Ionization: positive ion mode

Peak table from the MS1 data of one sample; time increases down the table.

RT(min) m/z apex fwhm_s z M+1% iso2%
16.30 651.658 2.8e1 8 - - -
16.30 601.548 2.8e1 5 - - -
16.30 661.643 2.7e1 8 - - -
16.30 691.692 2.7e1 5 - - -
16.30 587.525 2.0e1 7 - - -
16.30 145.957 1.4e1 4 - - -
16.30 406.323 1.1e1 3 - - -
16.30 530.819 1.0e1 5 - - -
16.31 588.550 3.9e1 7 - - -
16.31 577.540 3.2e1 7 - - -
16.31 615.565 2.4e1 7 - - -
16.31 229.146 2.3e1 5 - - -
16.31 558.507 2.2e1 5 - - -
16.31 668.620 2.2e1 7 - - -
16.31 654.681 1.6e1 6 - - -
16.31 170.098 1.4e1 6 - - -
16.31 124.090 1.3e1 5 - - -
16.31 442.300 1.3e1 5 - - -
16.32 540.542 4.9e1 8 1 57 -
16.32 676.657 4.3e1 8 - - -
16.32 628.581 3.6e1 4 - - -
16.32 143.961 3.0e1 13 - - -
16.32 720.743 2.6e1 4 - - -
16.32 597.620 2.3e1 4 - - -
16.32 182.194 2.2e1 7 - - -
16.32 584.504 1.4e1 3 - - -
16.32 570.487 1.3e1 4 - - -
16.33 650.660 5.5e1 17 - - -
16.33 609.607 3.6e1 17 - - -
16.33 619.588 3.5e1 19 - - -
16.33 553.547 3.5e1 39 - - -
16.33 129.990 2.7e1 3 - - -
16.33 611.634 2.4e1 4 - - -
16.33 496.486 2.2e1 4 - - -
16.33 659.626 2.1e1 7 - - -
16.33 507.475 1.5e1 10 - - -
16.34 678.687 4.0e1 3 1 51 -
16.34 146.981 3.6e1 11 - - -
16.34 510.501 2.9e1 5 - - -
16.34 600.540 2.6e1 4 - - -
16.34 584.609 2.3e1 6 - - -
16.34 336.330 2.0e1 2 - - -
16.34 171.151 1.2e1 3 - - -
16.35 638.667 4.6e1 4 - - -
16.35 595.594 4.6e1 14 - - -
16.35 581.587 4.3e1 8 - - -
16.35 674.654 4.2e1 26 - - -
16.35 549.510 2.7e1 7 - - -
16.35 760.762 1.2e1 5 - - -
16.35 821.534 1.1e1 7 - - -
16.35 326.878 1.1e1 4 - - -
16.35 692.693 3.8e1 3 - - -
16.35 629.572 2.9e1 8 - - -
16.35 229.141 2.8e1 4 - - -
16.35 612.634 2.0e1 3 - - -
16.35 430.909 1.8e1 16 - - -
16.35 530.462 1.4e1 4 - - -
16.35 533.479 1.4e1 4 - - -
16.35 157.085 9.1e0 5 - - -
16.36 520.489 2.8e1 10 - - -
16.36 103.958 2.5e1 23 - - -
16.36 182.964 2.4e1 8 - - -
16.36 537.528 2.4e1 3 - - -
16.36 528.556 2.2e1 4 - - -
16.36 627.554 2.1e1 5 - - -
16.36 484.482 2.0e1 7 - - -
16.36 657.610 2.0e1 10 - - -
16.36 401.942 1.4e1 5 - - -
16.37 607.594 4.4e1 4 - - -
16.37 441.302 3.8e1 5 - - -
16.37 680.688 3.4e1 6 - - -
16.37 614.560 3.1e1 5 - - -
16.37 560.513 2.9e1 8 - - -
16.37 663.657 2.6e1 4 - - -
16.37 482.467 2.0e1 7 - - -
16.37 621.417 1.6e1 4 - - -
16.37 105.957 1.4e1 16 - - -
16.38 534.502 3.3e1 16 - - -
16.38 686.656 3.0e1 7 - - -
16.38 637.654 2.9e1 4 - - -
16.38 542.566 2.7e1 4 - - -
16.38 661.635 2.4e1 6 - - -
16.38 170.091 1.4e1 3 - - -
16.39 588.543 4.6e1 15 - - -
16.39 658.631 3.9e1 10 - - -
16.39 399.306 2.7e1 6 - - -
16.39 215.124 2.6e1 6 - - -
16.39 555.560 2.4e1 6 - - -
16.39 243.886 1.7e1 5 - - -
16.39 595.484 1.4e1 4 - - -
16.40 576.548 5.4e1 7 - - -
16.40 616.574 4.8e1 12 1 64 -
16.40 645.594 2.7e1 8 - - -
16.40 506.457 2.1e1 2 - - -
16.40 715.667 1.5e1 4 - - -
16.40 666.678 4.3e1 9 - - -
16.40 526.530 3.9e1 15 - - -
16.40 690.691 3.7e1 4 - - -
16.40 658.621 3.6e1 12 - - -
16.40 583.593 2.3e1 9 - - -
16.40 712.650 1.8e1 5 - - -
16.40 668.610 1.8e1 7 - - -
16.40 746.749 1.5e1 6 - - -
16.40 484.492 1.4e1 8 - - -
16.40 185.114 1.3e1 9 - - -
16.40 510.401 1.3e1 4 - - -
16.40 147.933 1.1e1 7 - - -
16.41 664.658 5.3e1 6 - - -
16.41 660.641 4.6e1 7 - - -
16.41 574.526 4.2e1 10 - - -
16.41 523.495 2.3e1 5 - - -
16.41 881.602 2.3e1 2 - - -
16.41 653.676 2.2e1 7 - - -
16.41 525.522 2.2e1 11 - - -
16.41 528.539 2.2e1 5 - - -
16.41 667.658 1.7e1 6 - - -
16.41 487.361 1.5e1 5 - - -
16.41 622.452 1.3e1 3 - - -
16.41 821.529 1.1e1 4 - - -
16.42 524.520 3.6e1 8 - - -
16.42 510.499 3.4e1 3 - - -
16.42 561.516 2.3e1 5 - - -
16.42 598.505 1.9e1 4 - - -
16.43 548.512 4.3e1 19 - - -
16.43 591.560 4.1e1 15 - - -
16.43 607.598 3.3e1 4 - - -
16.43 601.543 2.9e1 10 - - -
16.43 338.343 2.9e1 9 - - -
16.43 687.653 1.7e1 9 - - -
16.43 362.927 1.1e1 4 - - -
16.44 628.574 2.9e1 7 - - -
16.44 556.565 2.8e1 4 - - -
16.44 586.532 2.7e1 7 - - -
16.44 700.658 2.7e1 16 - - -
16.44 572.523 2.1e1 3 - - -
16.45 579.567 4.8e1 9 - - -
16.45 554.569 4.5e1 3 - - -
16.45 565.552 3.4e1 11 - - -
16.45 633.602 3.2e1 9 - - -
16.45 470.466 2.0e1 4 - - -
16.45 740.710 1.4e1 8 - - -
16.45 486.500 1.2e1 4 - - -
16.46 577.550 3.8e1 5 - - -
16.46 563.529 3.3e1 24 - - -
16.46 579.562 3.3e1 5 - - -
16.46 522.508 3.0e1 5 - - -
16.46 485.348 2.0e1 8 - - -
16.46 670.625 2.0e1 4 - - -
16.46 413.269 3.8e1 11 - - -
16.46 647.633 2.9e1 4 - - -
16.46 675.660 2.2e1 6 - - -
16.46 401.934 1.9e1 6 - - -
16.46 542.562 1.9e1 7 - - -
16.46 511.490 1.5e1 6 - - -
16.46 793.576 1.4e1 4 - - -
16.46 157.084 1.2e1 3 - - -
16.46 149.028 1.2e1 5 - - -
16.46 173.079 1.0e1 5 - - -
16.47 602.554 4.8e1 6 - - -
16.47 215.127 3.3e1 6 - - -
16.47 642.586 3.0e1 5 1 50 -
16.47 217.108 2.5e1 20 - - -
16.47 661.644 2.1e1 3 - - -
16.47 355.276 1.7e1 6 - - -
16.47 701.687 1.6e1 5 - - -
16.47 282.225 1.0e1 6 - - -
16.48 621.603 4.2e1 3 - - -
16.48 522.493 2.9e1 8 - - -
16.48 617.571 2.9e1 8 - - -
16.48 639.667 2.0e1 8 - - -
16.48 698.672 1.7e1 5 - - -
16.48 726.684 1.4e1 4 - - -
16.49 570.598 1.9e1 4 - - -
16.49 559.490 1.7e1 9 - - -
16.49 714.685 1.6e1 3 - - -
16.50 624.635 4.8e1 4 - - -
16.50 576.553 4.5e1 5 - - -
16.50 567.566 3.7e1 21 - - -
16.50 656.612 2.1e1 2 - - -
16.50 515.365 2.0e1 4 - - -
16.50 549.512 1.7e1 4 - - -
16.50 545.472 1.6e1 9 - - -
16.50 544.482 1.4e1 4 - - -
16.50 466.429 1.2e1 4 - - -
16.50 499.491 1.2e1 5 - - -
16.51 672.643 3.8e1 21 - - -
16.51 581.574 3.4e1 4 - - -
16.51 603.571 3.3e1 3 - - -
16.51 586.533 3.1e1 6 - - -
16.51 182.195 2.3e1 5 - - -
16.51 523.508 1.8e1 5 - - -
16.51 521.479 1.8e1 13 - - -
16.51 547.497 1.7e1 4 - - -
16.51 619.591 4.7e1 7 - - -
16.51 140.994 1.3e1 5 - - -
16.51 186.982 9.4e0 4 - - -
16.52 536.517 4.2e1 5 - - -
16.52 540.550 3.7e1 6 - - -
16.52 642.605 3.2e1 6 - - -
16.52 690.687 3.1e1 7 1 41 -
